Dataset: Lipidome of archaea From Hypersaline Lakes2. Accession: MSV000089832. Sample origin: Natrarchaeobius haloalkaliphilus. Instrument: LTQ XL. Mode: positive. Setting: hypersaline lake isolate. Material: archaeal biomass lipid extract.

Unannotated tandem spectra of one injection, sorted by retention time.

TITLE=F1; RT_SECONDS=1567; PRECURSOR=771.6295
MZ,INTENSITY
177.1762,42
221.0939,52
265.3029,70
309.0786,58
313.3328,74
353.2252,50
357.4125,98
397.2610,28
441.4014,30
485.3808,22
507.5754,28
547.4174,100
548.5043,20
639.4722,20
683.5852,64
727.6071,66
728.7492,26
753.5123,23

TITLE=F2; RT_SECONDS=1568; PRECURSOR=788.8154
MZ,INTENSITY
177.1912,3
265.2993,3
309.2405,4
313.1969,4
353.3009,3
357.2939,5
397.3713,2
406.4892,13
547.4279,5
683.4555,3
727.6206,2
751.4548,3
769.5961,9
771.5695,100
772.6393,38

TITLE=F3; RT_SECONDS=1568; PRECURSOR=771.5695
MZ,INTENSITY
177.1597,49
221.1918,42
265.1328,42
267.3297,28
309.2981,60
313.2799,58
353.3677,45
357.2473,82
397.3607,25
441.4203,31
547.4613,100
548.4448,18
551.5755,17
639.6080,22
683.5526,56
727.5413,32
751.4413,41
752.5618,29

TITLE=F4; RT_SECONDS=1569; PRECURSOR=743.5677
MZ,INTENSITY
177.0841,52
221.1284,33
255.2707,45
265.1891,61
285.2305,79
309.2581,61
329.3121,98
353.2438,59
397.3386,34
441.2820,20
547.3868,100
548.4670,21
655.4896,55
699.5701,58
700.6805,18
723.6031,37
724.5121,29
725.4897,29

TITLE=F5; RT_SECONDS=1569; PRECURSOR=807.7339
MZ,INTENSITY
211.1460,27
337.3897,25
339.3633,20
357.2463,64
373.2912,60
374.3895,12
435.3420,13
509.4318,25
527.4662,54
528.4809,17
653.5367,79
654.5051,30
733.6680,55
734.7281,28
788.7057,25
789.7296,100
790.7958,36
805.7740,10

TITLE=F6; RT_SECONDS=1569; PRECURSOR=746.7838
MZ,INTENSITY
177.1785,4
221.2234,4
265.2459,3
309.2901,5
353.2821,3
397.3941,3
406.4741,4
547.4748,24
548.5426,6
709.5423,16
710.6215,6
711.4423,3
726.6254,3
727.5400,21
728.6989,11
729.6204,100
730.6437,34
731.6787,4

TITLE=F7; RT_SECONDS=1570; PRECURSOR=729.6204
MZ,INTENSITY
177.1989,21
221.2054,26
265.3039,23
309.2800,25
315.2036,14
353.2086,12
397.4501,11
441.2163,7
459.4025,10
485.5583,7
503.5641,9
547.4190,100
548.3846,20
641.5679,16
685.6010,17
709.4772,39
710.5165,26
711.6360,15

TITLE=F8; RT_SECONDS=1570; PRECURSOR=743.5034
MZ,INTENSITY
177.2300,46
221.1987,30
255.3171,26
265.1826,40
285.2958,68
309.2886,48
329.2369,69
353.3163,32
397.2354,29
441.2960,27
547.4282,100
548.4200,22
567.5641,20
611.5121,18
655.5300,36
699.4540,36
700.6284,21
723.5721,15

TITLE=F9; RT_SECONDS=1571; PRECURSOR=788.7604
MZ,INTENSITY
177.1663,4
221.1826,3
265.2397,4
267.3148,2
309.1971,4
313.3366,5
353.4281,4
357.2266,5
397.3596,3
547.3728,6
683.6869,3
727.7054,3
751.4711,5
769.6888,11
770.9232,17
771.5831,100
772.5775,41

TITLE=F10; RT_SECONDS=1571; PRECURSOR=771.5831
MZ,INTENSITY
177.0814,48
221.1995,36
223.2423,16
265.2336,58
309.2564,56
313.2382,57
353.3445,47
357.2933,92
358.3257,17
397.3163,30
441.3931,24
463.5510,21
547.4418,100
639.6959,24
683.5003,79
727.6011,52
751.4584,59
752.6251,31

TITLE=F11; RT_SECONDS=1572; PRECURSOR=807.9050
MZ,INTENSITY
211.0807,22
339.2536,24
357.3347,43
373.4157,54
435.4626,13
509.4284,24
527.4117,52
528.4836,13
591.4827,11
592.3972,11
653.5861,61
654.6409,25
733.6356,52
734.6700,21
788.4512,15
789.6524,100
790.6487,25
805.7073,11

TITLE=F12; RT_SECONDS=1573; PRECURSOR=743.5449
MZ,INTENSITY
177.2101,48
221.1897,37
265.1824,48
309.2054,55
329.1337,81
330.2007,14
353.3382,40
397.3040,35
441.3226,14
459.2831,12
485.3456,12
503.4366,12
547.3096,100
548.3629,29
611.5801,24
655.5950,55
656.6078,21
699.5527,69
